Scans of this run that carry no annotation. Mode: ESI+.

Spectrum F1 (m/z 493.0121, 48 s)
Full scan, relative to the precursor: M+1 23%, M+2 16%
50.9810 19
51.0516 22
104.9926 100
247.0031 69

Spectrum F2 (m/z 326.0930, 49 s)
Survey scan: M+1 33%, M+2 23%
68.0142 25
134.9637 27
150.0680 26
261.0309 100

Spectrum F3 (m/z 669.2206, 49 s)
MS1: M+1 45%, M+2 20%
56.9726 65
59.0612 94
107.0938 92
291.8072 100
348.1420 85
376.3145 88
598.7140 91

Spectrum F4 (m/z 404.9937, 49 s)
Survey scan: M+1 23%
110.0841 77
135.9316 100
149.1335 98
377.0769 95
403.2470 91

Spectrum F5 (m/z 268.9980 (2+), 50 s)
104.9927 100
186.9961 6

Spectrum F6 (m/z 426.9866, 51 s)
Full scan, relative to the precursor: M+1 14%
104.9926 100
115.9781 37
213.1068 42
262.9807 57
371.9657 45
376.3589 46
380.1125 44

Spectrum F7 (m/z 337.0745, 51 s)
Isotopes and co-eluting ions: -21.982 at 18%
68.9114 3
85.0487 3
150.0676 3
271.3059 4
337.0749 100

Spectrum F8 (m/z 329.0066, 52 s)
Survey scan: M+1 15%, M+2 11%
104.9928 100
151.8080 4
227.0229 5
247.0033 17

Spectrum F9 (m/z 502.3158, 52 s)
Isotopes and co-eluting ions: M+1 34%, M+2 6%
65.0447 5
73.0755 5
88.1127 100
132.0222 6
154.9173 6
202.0543 6
279.8379 6
427.5247 7

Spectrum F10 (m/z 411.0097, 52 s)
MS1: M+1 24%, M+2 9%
57.0298 17
104.9927 100
137.8938 15
194.0582 19
240.0649 17
247.0046 45
299.6952 20
345.3373 20

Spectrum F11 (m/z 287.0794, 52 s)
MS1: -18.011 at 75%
71.9560 26
75.9604 24
94.0415 25
127.0326 25
133.9205 33
167.8003 27
204.9944 33
227.0215 100
227.0415 30
229.0000 31
276.7781 28
278.1680 28

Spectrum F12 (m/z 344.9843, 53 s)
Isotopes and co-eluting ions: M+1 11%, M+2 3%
104.9927 100
188.9764 9
261.0303 36
262.9817 36
331.7939 9

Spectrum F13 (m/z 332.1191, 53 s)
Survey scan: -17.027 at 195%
68.0180 60
74.5885 67
74.6469 75
79.3332 61
139.4219 78
169.4362 79
192.5508 79
223.0612 100

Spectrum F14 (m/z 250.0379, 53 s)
98.9897 42
227.0416 54
229.0010 100
247.0120 94

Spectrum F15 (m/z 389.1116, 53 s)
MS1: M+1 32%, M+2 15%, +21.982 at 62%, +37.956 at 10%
61.7956 48
67.9064 52
83.5556 53
104.9928 100
138.0997 59
219.4907 58
332.4977 63
367.6464 65

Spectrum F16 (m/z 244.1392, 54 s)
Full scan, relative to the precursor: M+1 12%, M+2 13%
101.0090 8
119.0192 100
137.0296 62
142.0350 69
160.0454 27
161.0658 90
179.0395 5
179.0763 80
184.0822 6

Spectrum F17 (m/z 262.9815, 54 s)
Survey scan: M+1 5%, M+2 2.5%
53.9192 7
104.9928 100
119.0192 84
137.0292 42
161.0410 19
161.0659 86
179.0763 79
180.2143 9
183.9002 11

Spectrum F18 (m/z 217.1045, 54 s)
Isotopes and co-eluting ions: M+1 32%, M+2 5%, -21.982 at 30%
51.1270 12
55.7240 13
56.6815 15
59.5295 16
64.9408 14
97.2515 16
101.3629 14
105.7509 17
169.2489 17
217.1044 100

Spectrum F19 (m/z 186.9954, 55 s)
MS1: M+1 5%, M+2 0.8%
104.9927 100
145.0974 4

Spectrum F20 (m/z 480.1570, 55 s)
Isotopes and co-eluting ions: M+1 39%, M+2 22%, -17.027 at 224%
91.0577 68
110.1421 38
147.9153 34
359.0294 100

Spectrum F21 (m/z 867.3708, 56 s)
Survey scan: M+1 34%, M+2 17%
106.0251 77
166.1032 87
219.1393 79
251.7853 100
563.8457 90

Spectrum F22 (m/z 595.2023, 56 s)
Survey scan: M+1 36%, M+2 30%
59.0612 100
71.0254 35
97.8920 34
113.9870 39
275.6935 39
571.8251 43

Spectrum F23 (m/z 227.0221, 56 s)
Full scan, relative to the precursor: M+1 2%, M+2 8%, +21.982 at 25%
62.9826 55
72.0821 11
112.0656 11
118.1387 11
121.0165 59
139.0273 46
144.0323 100
162.0430 44
163.0510 10
163.0638 48
181.0740 26
227.0211 18

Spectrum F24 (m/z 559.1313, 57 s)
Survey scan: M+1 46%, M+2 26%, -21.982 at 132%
63.0685 61
158.8472 73
377.0834 100
420.9513 88

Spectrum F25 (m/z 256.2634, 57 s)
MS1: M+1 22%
84.1032 49
206.9675 49
256.2639 100

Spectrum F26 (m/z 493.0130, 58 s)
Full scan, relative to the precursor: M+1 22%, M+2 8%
104.9929 100
145.8754 41
247.0036 49
293.9963 40

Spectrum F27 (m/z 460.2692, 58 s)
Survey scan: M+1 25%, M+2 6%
79.9029 50
111.0204 62
119.0856 100
135.0813 68
218.2556 58
425.6544 66

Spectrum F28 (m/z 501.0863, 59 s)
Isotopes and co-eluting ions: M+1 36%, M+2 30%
87.4901 74
88.9957 86
90.4671 82
153.7761 89
166.0638 81
375.7525 100

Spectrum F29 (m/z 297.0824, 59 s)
70.9287 5
73.0477 5
91.0579 26
180.8953 5
225.0432 12
266.9989 21
281.0514 27
283.0301 100

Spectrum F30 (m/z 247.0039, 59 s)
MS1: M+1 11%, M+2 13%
104.9927 100
144.8467 4
172.5172 4
198.5116 4

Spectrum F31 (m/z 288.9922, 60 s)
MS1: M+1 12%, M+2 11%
57.0163 22
64.9781 100
68.8817 21
104.9927 68
116.0316 27
143.9267 25
164.1785 23
247.0118 41

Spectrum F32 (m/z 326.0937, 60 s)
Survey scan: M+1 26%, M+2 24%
66.2061 19
84.5880 17
94.2231 16
102.2396 16
125.3888 19
198.9807 16
228.4037 19
261.0304 100
318.9722 18

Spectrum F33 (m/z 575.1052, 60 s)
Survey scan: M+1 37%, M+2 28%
54.5904 75
105.9951 88
118.8289 92
164.6445 84
171.1990 100

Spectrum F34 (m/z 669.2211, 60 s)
54.9243 64
55.9064 68
59.0612 100
72.9257 67
111.8889 79
386.2266 85
588.5087 85

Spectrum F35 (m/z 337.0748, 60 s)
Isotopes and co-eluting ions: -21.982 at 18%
55.8961 4
134.1617 5
156.9065 5
180.1803 5
261.0416 5
337.0748 100

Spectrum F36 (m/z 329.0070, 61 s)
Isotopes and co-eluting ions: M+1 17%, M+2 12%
104.9926 100
146.0476 6
227.0220 13
247.0036 17
264.0330 7
288.7701 6

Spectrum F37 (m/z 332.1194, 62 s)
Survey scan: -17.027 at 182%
56.4658 34
58.5780 36
65.4806 38
95.6567 38
131.1237 42
223.0633 100
291.5926 40

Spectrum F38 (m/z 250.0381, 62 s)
227.0216 81
229.0006 100
247.0126 75

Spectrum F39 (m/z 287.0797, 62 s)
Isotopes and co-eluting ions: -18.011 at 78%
227.0213 100
227.0413 54
229.0011 48

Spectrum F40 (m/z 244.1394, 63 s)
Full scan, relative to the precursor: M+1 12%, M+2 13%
101.0092 8
119.0192 100
137.0295 64
142.0349 62
160.0453 28
161.0657 81
179.0763 74
184.0814 6

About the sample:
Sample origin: Homo sapiens
Acquired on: Thermo Scientific Q Exactive Orbitrap
Study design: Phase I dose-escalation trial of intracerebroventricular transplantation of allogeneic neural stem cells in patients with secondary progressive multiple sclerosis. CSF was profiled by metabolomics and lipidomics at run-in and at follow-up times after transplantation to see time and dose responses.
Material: cerebrospinal fluid
Time: 6 months after transplantation
Method: lipidomics positive mode
Clinical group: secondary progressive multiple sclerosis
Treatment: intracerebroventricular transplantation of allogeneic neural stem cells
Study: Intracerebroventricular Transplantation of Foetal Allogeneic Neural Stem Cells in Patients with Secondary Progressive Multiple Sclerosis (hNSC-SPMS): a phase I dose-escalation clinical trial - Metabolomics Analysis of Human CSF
